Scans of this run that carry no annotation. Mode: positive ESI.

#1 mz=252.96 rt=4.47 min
	45.62/21.8
	63.03/24.8
	103.04/22.2
	114.64/26.9
	116.02/14.5
	125.02/17.5
	138.18/19.2
	138.39/16.2
	146.53/14.5
	158.93/18.8
	163.97/24.4
	165.50/23.9
	167.91/20.5
	177.13/19.2
	180.92/29.5
	190.92/18.8
	191.92/19.7
	195.91/17.1
	198.92/64.1
	199.97/19.2
	200.93/17.5
	203.91/22.2
	209.46/22.2
	210.39/23.9
	212.92/18.8
	216.94/76.5
	217.94/23.1
	218.94/23.9
	219.62/15.4
	226.96/18.8
	234.94/100.0
	235.95/35.5
	236.94/44.0
	239.93/26.9
	241.92/15.4
	252.95/31.2

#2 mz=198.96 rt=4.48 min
	47.82/20.6
	60.28/16.8
	81.89/15.0
	82.38/15.9
	107.38/16.8
	111.91/25.7
	117.43/21.5
	119.42/28.0
	119.97/21.5
	120.95/20.1
	122.95/28.0
	125.93/26.6
	131.43/11.2
	134.33/12.6
	134.94/19.6
	135.96/17.3
	138.96/18.7
	138.96/63.1
	140.96/36.9
	142.76/15.4
	145.03/15.9
	156.96/33.2
	157.96/17.3
	158.19/10.3
	158.97/23.4
	162.95/16.8
	169.96/16.8
	174.97/100.0
	175.97/18.7
	176.98/32.7
	177.98/22.4
	178.98/14.0
	183.00/21.5
	192.98/17.3
	194.92/20.6
	194.99/19.6

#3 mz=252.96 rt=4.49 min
	49.54/19.2
	59.27/21.8
	75.26/29.8
	86.95/27.1
	109.50/20.2
	116.93/30.3
	116.98/22.3
	120.95/23.4
	128.00/28.7
	140.86/21.8
	155.09/20.2
	158.94/23.4
	158.97/32.4
	158.99/27.7
	160.92/27.1
	162.91/23.9
	163.05/32.4
	166.93/27.1
	169.88/23.9
	180.92/54.2
	198.93/78.7
	199.92/21.3
	200.09/20.7
	200.93/31.9
	208.94/27.7
	209.93/21.3
	211.99/20.7
	216.93/36.7
	216.96/20.2
	218.92/22.9
	234.95/100.0
	237.96/19.7
	239.94/29.8
	242.92/28.2
	250.94/26.1
	252.95/28.2

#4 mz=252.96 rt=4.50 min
	51.67/15.9
	60.23/14.5
	76.46/17.0
	89.30/15.6
	91.72/17.0
	131.15/14.9
	139.96/15.6
	140.92/14.9
	141.08/14.5
	149.76/20.3
	149.90/16.3
	153.90/15.2
	160.56/18.1
	163.96/14.5
	166.93/23.2
	168.92/14.5
	173.88/19.9
	180.92/32.6
	181.92/16.7
	183.08/15.2
	185.95/15.6
	187.40/19.6
	191.94/18.8
	198.92/46.7
	200.93/19.9
	201.94/17.4
	204.43/19.9
	212.91/18.5
	216.94/53.6
	217.93/16.3
	218.96/14.1
	231.11/20.7
	234.95/100.0
	236.95/28.3
	250.44/15.2
	252.95/42.4

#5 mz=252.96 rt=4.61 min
	77.16/14.5
	85.24/15.4
	98.26/22.9
	99.54/19.4
	113.26/18.9
	116.93/20.7
	124.96/20.3
	127.92/23.4
	130.41/15.0
	135.50/24.7
	138.97/16.7
	160.91/22.0
	163.91/19.8
	168.93/25.1
	169.02/13.7
	175.00/22.9
	176.68/17.6
	180.91/29.5
	182.92/17.2
	183.43/22.9
	186.40/27.8
	194.91/32.2
	198.92/32.2
	200.94/18.9
	201.91/20.3
	213.41/26.4
	213.91/21.6
	216.94/60.4
	217.03/18.9
	219.94/26.9
	223.93/23.4
	230.92/16.7
	232.97/17.2
	234.95/100.0
	235.94/20.7
	236.94/18.1

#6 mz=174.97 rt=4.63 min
	48.43/40.6
	73.37/33.6
	99.76/16.1
	103.05/25.2
	106.96/28.7
	108.73/13.3
	115.97/32.2
	116.07/39.9
	116.77/34.3
	116.94/23.8
	116.98/27.3
	120.95/24.5
	122.34/15.4
	122.95/45.5
	133.98/34.3
	137.00/24.5
	138.95/87.4
	152.95/25.2
	156.96/48.2
	157.96/37.1
	163.38/31.5
	172.97/35.0
	174.97/100.0
	175.31/34.3

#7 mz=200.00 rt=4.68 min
	51.43/33.5
	60.90/22.8
	62.64/22.8
	73.23/23.5
	88.20/12.1
	101.95/22.1
	102.54/34.2
	107.00/26.9
	117.28/14.1
	120.95/27.5
	122.95/34.2
	123.95/22.1
	128.95/30.9
	129.57/18.1
	131.97/30.9
	134.94/32.9
	138.96/52.3
	139.95/28.9
	140.96/44.3
	140.98/32.9
	148.95/27.5
	150.96/19.5
	151.96/12.8
	156.97/100.0
	158.97/25.5
	159.97/24.2
	160.98/20.8
	168.97/31.5
	170.97/27.5
	174.98/48.3
	175.03/40.9
	176.98/51.7
	178.98/30.9
	188.98/32.2
	192.98/25.5
	194.91/20.8

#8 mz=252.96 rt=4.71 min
	60.54/21.0
	78.75/22.4
	111.38/11.7
	112.30/20.1
	112.72/15.9
	113.97/13.1
	120.95/16.4
	121.10/19.6
	130.77/28.0
	140.12/20.6
	156.97/13.1
	164.47/17.8
	167.08/20.6
	168.92/14.0
	172.97/24.3
	175.07/26.2
	176.90/27.6
	180.92/33.6
	182.11/14.5
	198.91/15.4
	198.93/22.4
	198.95/16.8
	199.92/16.4
	200.92/14.0
	214.91/24.8
	216.94/50.0
	218.93/15.0
	218.95/21.0
	234.95/100.0
	235.17/10.7
	235.41/16.8
	235.73/14.5
	235.95/24.3
	236.96/43.5
	237.95/13.1
	252.96/28.5

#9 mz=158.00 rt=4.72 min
	45.55/22.0
	63.74/24.2
	70.42/27.5
	88.95/61.5
	97.96/26.4
	101.96/22.5
	105.51/8.2
	106.97/33.5
	107.96/6.0
	115.97/61.5
	116.93/22.0
	116.96/36.3
	117.56/5.5
	118.92/31.3
	120.94/13.7
	122.96/17.6
	123.55/28.6
	124.97/22.5
	124.99/20.9
	132.35/23.1
	133.98/100.0
	134.04/4.4
	134.10/26.4
	134.21/7.1
	134.48/23.1
	134.94/30.8
	136.00/32.4
	136.90/18.7
	138.95/20.9
	139.95/25.3
	142.98/25.3
	143.48/30.8
	152.96/24.7
	153.92/15.9
	154.95/25.8
	157.96/28.6

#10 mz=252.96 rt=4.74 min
	61.11/18.7
	106.88/23.0
	110.01/27.2
	122.95/17.4
	130.99/27.2
	138.96/16.6
	144.14/12.8
	149.06/17.0
	152.96/19.6
	153.34/23.8
	155.90/15.7
	158.94/20.0
	165.92/20.8
	166.94/21.7
	167.00/15.3
	168.93/18.3
	170.92/14.0
	176.90/18.3
	178.93/30.6
	180.92/28.5
	183.91/18.7
	195.41/26.0
	198.93/19.6
	199.94/21.7
	200.92/14.5
	203.08/18.7
	212.92/15.3
	215.35/17.0
	216.92/15.7
	216.94/51.9
	231.10/19.2
	234.89/17.4
	234.95/100.0
	235.95/15.3
	239.91/14.0
	252.95/31.1

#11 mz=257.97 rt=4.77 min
	59.82/47.6
	91.65/37.9
	97.95/42.7
	98.88/36.9
	101.94/35.0
	119.26/64.1
	124.38/45.6
	132.91/49.5
	134.94/46.6
	140.85/29.1
	145.27/28.1
	148.07/53.4
	150.91/34.0
	169.00/49.5
	173.92/60.2
	175.98/27.2
	180.92/41.7
	182.92/32.0
	185.92/49.5
	196.95/42.7
	198.92/80.6
	199.92/64.1
	200.92/39.8
	210.92/39.8
	216.94/73.8
	218.93/48.5
	218.95/33.0
	219.95/34.0
	230.93/37.9
	234.95/100.0
	234.98/45.6
	235.94/49.5
	236.94/46.6
	252.96/78.7
	253.95/30.1
	255.96/36.9

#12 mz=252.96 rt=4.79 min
	97.99/18.6
	102.52/21.7
	115.80/24.4
	116.92/17.2
	123.01/21.7
	124.28/16.3
	130.99/21.7
	148.12/24.4
	156.98/18.1
	158.01/19.5
	167.02/25.3
	168.92/14.9
	180.91/19.9
	181.92/19.5
	183.92/18.1
	192.97/18.1
	194.91/16.7
	196.91/19.0
	198.93/25.8
	200.92/32.1
	206.94/16.7
	208.43/17.2
	209.22/20.4
	209.30/19.9
	212.91/25.3
	213.92/22.2
	214.92/14.9
	216.94/71.0
	217.95/17.7
	225.28/18.1
	230.92/15.8
	234.78/15.4
	234.95/100.0
	235.93/15.4
	248.95/19.9
	252.95/39.8

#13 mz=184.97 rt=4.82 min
	88.95/4.5
	95.09/17.0
	97.96/16.7
	97.99/13.3
	105.32/7.6
	106.96/20.1
	115.97/15.1
	116.93/18.6
	117.70/12.9
	120.94/16.7
	121.93/13.3
	124.97/40.5
	133.98/100.0
	134.48/29.5
	134.94/31.8
	134.97/20.8
	135.01/7.2
	136.96/17.8
	138.95/34.5
	143.18/6.1
	143.98/20.8
	145.28/3.0
	148.94/13.6
	150.96/11.7
	152.95/33.7
	156.96/12.9
	162.46/22.7
	172.97/17.0
	175.97/6.1
	180.95/23.5

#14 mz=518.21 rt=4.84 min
	74.14/34.1
	95.01/33.3
	99.05/31.8
	100.08/32.6
	102.09/100.0
	103.89/24.8
	172.14/42.6
	204.57/24.0
	258.98/31.8
	259.97/28.7
	297.00/24.0
	299.19/25.6
	302.17/24.8
	304.94/22.5
	316.85/27.9
	320.47/40.3
	321.08/40.3
	325.12/31.0
	330.24/27.9
	337.07/34.1
	338.87/31.8
	350.97/31.0
	364.81/31.8
	377.82/33.3
	397.87/42.6
	410.14/38.8
	411.82/29.5
	421.31/31.8
	428.82/30.2
	439.78/31.0
	453.95/27.9
	454.82/24.8
	458.81/36.4
	463.77/27.9
	474.94/32.6
	498.35/24.0

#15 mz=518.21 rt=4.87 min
	45.29/25.2
	48.63/21.7
	59.00/22.1
	63.91/23.0
	66.24/23.0
	75.91/19.9
	83.45/25.7
	83.74/20.8
	87.07/22.1
	101.09/20.8
	102.09/100.0
	103.10/23.9
	114.09/22.6
	127.08/28.8
	139.85/27.9
	140.63/23.0
	146.12/88.0
	146.14/26.1
	172.13/36.7
	175.98/19.5
	248.09/27.0
	255.05/24.8
	276.12/19.5
	321.09/33.6
	330.47/20.3
	335.07/23.0
	338.08/25.2
	353.82/21.7
	361.80/34.1
	376.85/21.7
	409.82/19.9
	431.84/20.8
	464.82/22.1
	470.80/22.6
	475.31/19.9
	478.82/22.6

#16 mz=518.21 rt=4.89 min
	45.82/6.9
	64.47/7.0
	76.11/7.4
	78.66/5.9
	96.92/6.0
	100.08/11.0
	100.20/7.5
	102.09/100.0
	125.08/6.9
	128.11/5.7
	146.12/26.6
	147.12/7.1
	172.13/10.0
	172.17/5.7
	261.83/7.1
	288.90/6.2
	293.05/5.9
	308.06/6.5
	309.19/7.9
	319.07/6.0
	321.08/8.6
	322.08/5.9
	324.08/7.0
	328.90/7.1
	345.87/8.3
	351.89/5.9
	383.85/7.3
	418.80/5.6
	433.54/7.3
	433.94/6.9
	439.84/5.7
	446.81/6.2
	453.98/6.1
	461.81/5.9
	485.28/6.1
	515.30/5.6

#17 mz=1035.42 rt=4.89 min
	48.83/29.4
	60.56/16.7
	64.75/23.3
	96.80/8.3
	99.11/32.2
	100.95/7.2
	102.10/31.7
	103.95/16.7
	127.07/16.7
	140.18/11.7
	145.67/34.4
	145.98/11.1
	146.12/92.8
	146.34/12.8
	146.72/5.6
	172.13/100.0
	172.66/5.0
	172.90/17.2
	173.14/15.0
	174.16/16.1
	183.86/21.1
	324.09/22.2
	357.10/23.3
	712.92/13.9
	742.61/17.2
	798.15/18.9
	805.65/25.6
	848.25/10.6
	850.26/15.0
	1035.43/15.0

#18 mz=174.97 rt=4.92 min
	45.61/29.0
	92.05/23.5
	107.46/35.8
	116.93/22.8
	118.05/27.1
	120.94/25.9
	122.96/25.9
	130.00/34.0
	133.98/37.6
	135.38/6.2
	138.95/74.1
	139.05/6.8
	139.95/30.2
	140.97/22.2
	143.42/14.8
	154.95/30.2
	156.97/22.8
	158.96/35.2
	158.99/19.8
	168.96/24.7
	174.97/100.0

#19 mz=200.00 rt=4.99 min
	49.12/32.1
	54.28/12.1
	54.33/20.6
	64.85/31.5
	94.65/17.0
	100.17/20.6
	101.95/23.6
	105.95/26.7
	106.99/25.5
	120.96/26.7
	121.95/22.4
	122.95/15.1
	124.90/20.0
	136.92/22.4
	138.95/32.1
	139.94/24.2
	140.96/44.8
	141.96/18.8
	148.97/25.5
	150.95/15.8
	152.95/18.8
	156.97/23.6
	157.96/25.5
	158.97/100.0
	159.00/30.9
	166.97/35.8
	174.98/24.2
	175.97/20.6
	176.98/17.0
	178.98/14.6
	193.01/26.7
	194.99/35.2
	195.03/26.7
	195.07/29.1
	196.99/23.0
	198.00/24.2

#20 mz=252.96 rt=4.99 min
	49.29/39.7
	61.71/27.8
	97.06/16.6
	112.95/29.2
	116.39/18.5
	129.33/29.2
	132.90/33.8
	136.55/32.4
	140.92/41.1
	144.09/39.1
	148.32/33.1
	149.34/28.5
	149.91/22.5
	150.91/23.8
	153.03/40.4
	154.92/19.2
	168.92/24.5
	176.03/17.9
	176.89/36.4
	180.92/28.5
	187.92/23.2
	189.90/29.2
	198.93/62.9
	198.96/30.5
	200.07/32.4
	201.43/21.2
	207.98/20.5
	210.92/32.4
	216.93/56.9
	218.95/31.8
	221.93/35.1
	234.95/100.0
	235.95/25.8
	236.93/18.5
	236.95/19.2
	252.95/29.2

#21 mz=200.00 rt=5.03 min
	56.13/31.5
	69.04/33.3
	74.04/36.1
	96.94/37.0
	109.07/38.0
	110.94/34.3
	110.95/42.6
	113.97/45.4
	116.72/39.8
	116.95/39.8
	120.75/40.7
	120.95/36.1
	122.95/76.9
	125.24/38.9
	130.61/35.2
	131.97/41.7
	134.95/44.4
	138.96/86.1
	139.95/41.7
	140.96/73.1
	140.98/45.4
	154.96/39.8
	156.96/100.0
	157.97/51.9
	158.62/35.2
	158.97/69.4
	163.98/36.1
	170.98/55.6
	174.98/97.2
	174.98/90.7
	175.10/32.4
	175.67/65.7
	176.98/71.3
	178.98/44.4
	191.94/41.7
	194.99/40.7

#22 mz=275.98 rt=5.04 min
	116.93/23.1
	130.09/34.7
	133.98/26.6
	135.07/23.1
	143.98/32.4
	144.51/28.3
	146.50/13.9
	152.95/23.1
	158.91/26.6
	162.94/20.2
	168.92/27.2
	170.96/18.5
	171.11/26.0
	173.50/19.7
	180.92/27.7
	181.45/7.5
	183.00/16.2
	183.91/26.6
	196.43/24.3
	198.93/100.0
	200.39/24.9
	202.91/24.9
	206.23/8.1
	208.92/20.2
	212.93/24.3
	216.94/21.4
	218.98/25.4
	230.92/7.5
	234.95/37.6
	235.97/34.7
	236.93/17.9
	252.96/22.5
	255.94/26.0
	262.80/7.5
	263.10/11.0
	266.58/6.9

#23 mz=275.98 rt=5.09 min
	51.73/19.3
	60.41/13.5
	94.22/7.8
	101.50/20.3
	108.00/15.6
	110.93/11.5
	112.55/20.8
	136.80/27.1
	136.95/28.1
	173.67/4.2
	176.94/25.0
	180.95/20.3
	195.39/13.5
	196.91/12.5
	198.93/48.4
	200.93/23.4
	208.92/33.9
	212.92/24.5
	214.92/18.2
	215.65/12.0
	216.93/15.6
	219.06/22.4
	220.93/26.0
	223.02/16.1
	230.93/29.7
	234.95/100.0
	235.96/24.5
	236.95/58.3
	250.95/18.8
	252.92/30.7
	252.96/19.3
	260.92/21.9

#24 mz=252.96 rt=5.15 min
	88.17/15.8
	90.06/23.4
	91.51/19.9
	119.44/26.3
	119.47/19.3
	131.93/39.2
	132.90/21.1
	138.98/24.6
	145.92/26.3
	149.61/23.4
	150.74/29.8
	150.91/17.0
	151.01/27.5
	167.92/21.6
	176.90/33.9
	178.89/20.5
	180.92/24.0
	183.91/30.4
	188.93/20.5
	193.05/33.3
	193.94/33.3
	198.92/100.0
	208.93/29.8
	210.91/30.4
	210.95/22.8
	212.92/14.0
	216.94/82.5
	221.93/34.5
	225.97/11.1
	232.94/25.7
	234.95/58.5
	234.99/17.5
	235.95/19.9
	236.96/28.1
	249.93/25.7
	252.97/31.0

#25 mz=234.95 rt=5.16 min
	104.96/20.3
	134.96/30.1
	148.35/30.9
	150.92/37.4
	152.35/8.9
	155.63/19.5
	166.95/51.2
	167.91/22.8
	168.86/35.0
	169.94/31.7
	177.90/16.3
	179.91/33.3
	181.92/31.7
	184.95/19.5
	186.93/30.1
	198.93/43.1
	200.92/25.2
	204.25/15.4
	216.94/45.5
	218.94/32.5
	234.95/100.0

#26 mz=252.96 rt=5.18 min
	51.33/21.9
	57.33/25.9
	67.00/20.6
	92.76/21.9
	123.09/21.1
	132.24/22.8
	134.94/19.3
	146.95/26.3
	148.65/21.1
	151.03/21.5
	153.92/23.2
	157.54/19.7
	165.92/24.1
	168.92/29.0
	169.95/19.3
	180.92/20.2
	181.70/19.7
	182.41/22.4
	195.41/22.4
	196.38/26.3
	198.92/52.6
	199.95/19.7
	200.92/28.1
	200.95/21.1
	208.92/21.9
	216.93/100.0
	223.94/21.9
	230.92/24.1
	231.92/20.2
	233.42/19.7
	234.95/45.2
	235.13/22.8
	235.19/18.9
	236.93/20.6
	238.91/21.1
	252.95/31.6

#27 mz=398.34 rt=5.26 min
	86.35/10.9
	86.98/16.5
	98.09/14.5
	103.29/8.0
	109.08/12.8
	176.15/9.7
	200.88/7.7
	201.99/11.4
	234.96/7.7
	244.51/13.6
	246.88/7.0
	268.79/9.7
	279.41/7.5
	286.87/10.2
	294.83/10.9
	313.88/9.9
	314.25/8.7
	318.88/10.2
	321.39/9.4
	325.88/8.5
	327.53/11.6
	335.87/8.7
	336.19/11.9
	337.89/9.9
	350.84/16.7
	352.87/7.7
	358.87/11.4
	359.89/7.3
	371.18/11.6
	371.90/8.5
	379.96/8.7
	391.32/12.6
	392.90/12.6
	396.33/10.4
	398.34/100.0
	398.40/26.1

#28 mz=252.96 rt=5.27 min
	68.39/19.2
	83.89/31.9
	101.15/22.0
	112.92/25.5
	123.99/39.0
	146.99/24.8
	147.31/16.3
	149.90/22.7
	163.45/31.2
	180.93/36.2
	183.91/32.6
	191.42/14.2
	194.90/35.4
	198.93/47.5
	199.92/40.4
	200.04/5.0
	200.93/48.2
	203.25/20.6
	203.92/48.2
	205.92/15.6
	208.92/29.8
	216.94/36.2
	217.92/39.0
	218.95/26.2
	234.95/100.0
	234.99/60.3
	236.93/34.7
	241.87/14.9
	250.72/23.4
	252.94/41.8
	252.94/25.5

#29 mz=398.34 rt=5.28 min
	46.10/7.8
	50.31/20.7
	109.10/18.2
	119.05/20.3
	126.13/17.4
	145.04/16.1
	149.06/17.4
	152.84/23.1
	162.90/19.8
	164.03/11.2
	171.11/17.4
	183.17/19.8
	224.10/16.9
	241.95/14.1
	266.10/16.9
	275.89/19.8
	285.35/12.8
	285.94/16.9
	298.77/4.1
	298.94/7.8
	300.41/25.2
	318.20/3.7
	322.84/17.4
	324.42/10.7
	326.38/14.9
	328.87/17.4
	329.05/13.2
	348.90/15.7
	351.37/16.9
	354.87/17.4
	354.90/16.9
	357.86/16.1
	380.90/7.4
	398.29/12.8
	398.35/100.0
	398.49/4.5

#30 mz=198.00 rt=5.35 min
	45.07/16.3
	46.60/26.5
	46.66/23.3
	58.97/20.5
	68.77/26.0
	77.93/24.6
	80.73/21.4
	90.54/21.4
	106.99/26.0
	108.99/22.8
	116.97/20.5
	117.13/25.6
	120.95/16.3
	122.95/17.7
	123.94/11.6
	132.24/14.0
	134.51/6.0
	134.94/7.0
	136.98/20.0
	138.95/39.1
	139.96/25.6
	140.96/16.7
	143.30/14.9
	148.95/14.9
	156.96/82.8
	158.97/22.8
	165.07/23.7
	168.97/17.7
	174.23/4.2
	174.98/100.0
	176.97/34.0
	177.06/20.5
	177.98/21.4
	178.73/4.7
	178.92/16.3
	182.92/21.9

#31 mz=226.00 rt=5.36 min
	75.06/25.6
	108.01/35.5
	120.95/38.8
	128.95/19.0
	138.97/38.8
	139.97/29.8
	142.93/30.6
	143.33/13.2
	153.96/40.5
	156.98/100.0
	157.07/28.1
	166.96/37.2
	174.99/25.6
	175.98/26.4
	184.97/57.0
	213.08/28.9

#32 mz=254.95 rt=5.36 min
	53.43/26.3
	62.33/30.3
	63.37/24.2
	65.45/12.6
	68.20/22.7
	103.62/18.2
	115.06/16.2
	118.65/15.1
	130.93/17.7
	142.96/18.7
	156.97/28.8
	160.03/20.7
	167.92/19.2
	180.92/14.6
	181.92/17.2
	182.92/18.7
	183.91/16.7
	185.91/30.3
	186.07/30.3
	196.90/22.7
	198.92/56.5
	199.91/25.2
	210.92/14.6
	213.91/22.7
	216.93/58.1
	217.94/16.2
	217.95/28.3
	218.93/21.2
	231.44/27.8
	234.95/100.0
	235.95/16.2
	236.94/22.7
	239.28/25.8
	240.43/17.7
	252.95/19.2
	252.98/22.7

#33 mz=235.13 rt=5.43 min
	51.60/16.5
	78.57/35.4
	90.59/34.6
	104.96/45.7
	118.88/28.3
	144.98/33.9
	150.97/26.0
	153.08/3.9
	166.93/15.7
	166.97/12.6
	167.07/6.3
	167.93/41.7
	168.93/22.0
	190.06/7.1
	198.92/100.0
	200.93/32.3
	208.96/20.5
	216.92/26.8
	216.95/39.4
	217.94/41.7
	234.94/33.1

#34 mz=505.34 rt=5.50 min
	82.80/16.4
	124.08/21.5
	150.58/16.8
	171.01/9.1
	174.42/22.3
	175.04/9.9
	177.05/13.1
	203.09/18.2
	208.43/18.2
	235.71/18.6
	246.44/9.5
	246.90/6.6
	247.73/14.2
	271.14/15.3
	289.07/14.6
	293.39/12.8
	314.84/14.2
	323.22/9.5
	324.86/15.7
	325.86/19.3
	355.92/16.4
	370.15/13.9
	371.79/12.8
	378.39/14.6
	398.87/13.9
	410.81/19.0
	418.83/14.2
	429.88/10.2
	430.98/12.8
	441.14/10.9
	446.14/12.0
	460.33/13.1
	502.21/13.5
	503.32/11.3
	503.36/8.0
	505.33/100.0

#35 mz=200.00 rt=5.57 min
	49.26/27.5
	51.51/42.2
	67.91/35.8
	72.75/42.2
	79.30/33.9
	85.62/29.3
	89.80/59.6
	90.03/36.7
	97.21/62.4
	100.78/48.6
	102.48/29.3
	121.95/32.1
	122.95/79.8
	123.96/40.4
	130.93/48.6
	134.95/49.5
	138.95/63.3
	138.96/80.7
	139.96/33.9
	140.96/79.8
	141.97/30.3
	142.15/32.1
	147.44/46.8
	150.95/36.7
	152.95/56.0
	156.96/66.1
	157.02/38.5
	157.96/34.9
	158.97/49.5
	166.95/28.4
	170.07/39.5
	174.97/100.0
	175.97/42.2
	176.98/36.7
	178.98/28.4
	188.02/45.9

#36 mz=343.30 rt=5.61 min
	57.88/20.4
	59.77/20.8
	95.10/23.5
	123.12/24.9
	135.04/8.6
	151.04/18.1
	154.72/17.2
	160.91/14.9
	183.03/17.2
	183.18/16.7
	185.18/8.6
	185.49/13.6
	217.91/22.2
	222.14/18.1
	227.96/16.3
	232.93/16.3
	235.85/14.9
	240.15/11.8
	240.23/100.0
	240.33/4.1
	240.49/5.9
	241.23/20.8
	249.90/14.9
	260.84/19.9
	262.89/20.8
	262.93/13.6
	267.98/19.9
	276.92/8.1
	278.41/19.9
	294.92/19.9
	299.89/22.2
	312.94/24.4
	323.21/19.5
	326.12/13.1
	339.39/15.4

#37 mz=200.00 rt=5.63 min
	49.77/25.8
	54.56/24.5
	61.66/22.7
	67.31/24.5
	79.79/25.8
	84.54/19.0
	106.99/32.5
	109.99/26.4
	112.94/25.1
	115.62/26.4
	120.95/16.0
	121.03/27.0
	121.95/20.3
	122.95/23.9
	123.18/20.3
	128.16/25.1
	134.94/31.9
	135.41/15.3
	138.95/47.9
	139.95/19.6
	140.96/66.9
	143.95/31.3
	152.95/25.8
	152.96/20.3
	156.96/81.6
	157.98/35.0
	158.62/23.3
	158.97/100.0
	174.00/26.4
	174.98/34.4
	176.98/46.0
	177.42/15.3
	177.98/20.9
	180.46/31.9
	193.00/18.4
	194.99/21.5

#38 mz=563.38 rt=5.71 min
	102.09/19.3
	114.10/21.4
	121.86/19.8
	128.95/17.2
	146.10/22.3
	150.42/28.6
	161.06/21.0
	163.00/16.8
	178.11/16.4
	189.07/22.3
	204.07/15.6
	227.13/19.8
	247.08/22.7
	286.91/18.9
	288.92/17.2
	292.12/19.8
	299.91/21.4
	315.16/22.7
	323.13/17.7
	325.19/16.4
	357.74/18.9
	377.00/16.4
	400.95/15.6
	421.24/16.4
	458.30/17.2
	480.78/16.4
	490.13/24.8
	490.78/17.2
	493.00/19.3
	494.16/17.2
	524.28/15.6
	535.82/27.3
	550.77/18.9
	555.30/22.3
	563.03/21.0
	563.38/100.0

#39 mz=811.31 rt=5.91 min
	263.90/3.7
	304.57/3.8
	396.87/3.1
	420.06/3.5
	425.14/100.0
	426.14/23.5
	427.14/14.7
	428.15/5.0
	584.99/3.2
	654.34/3.1
	665.26/3.2

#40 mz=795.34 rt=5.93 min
	380.82/3.2
	409.16/100.0
	410.17/39.6
	411.03/3.2
	411.16/12.4
	563.76/3.5

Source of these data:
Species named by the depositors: Actinomyces
Instrument: maXis
Title: ICBG Stuffs Upload
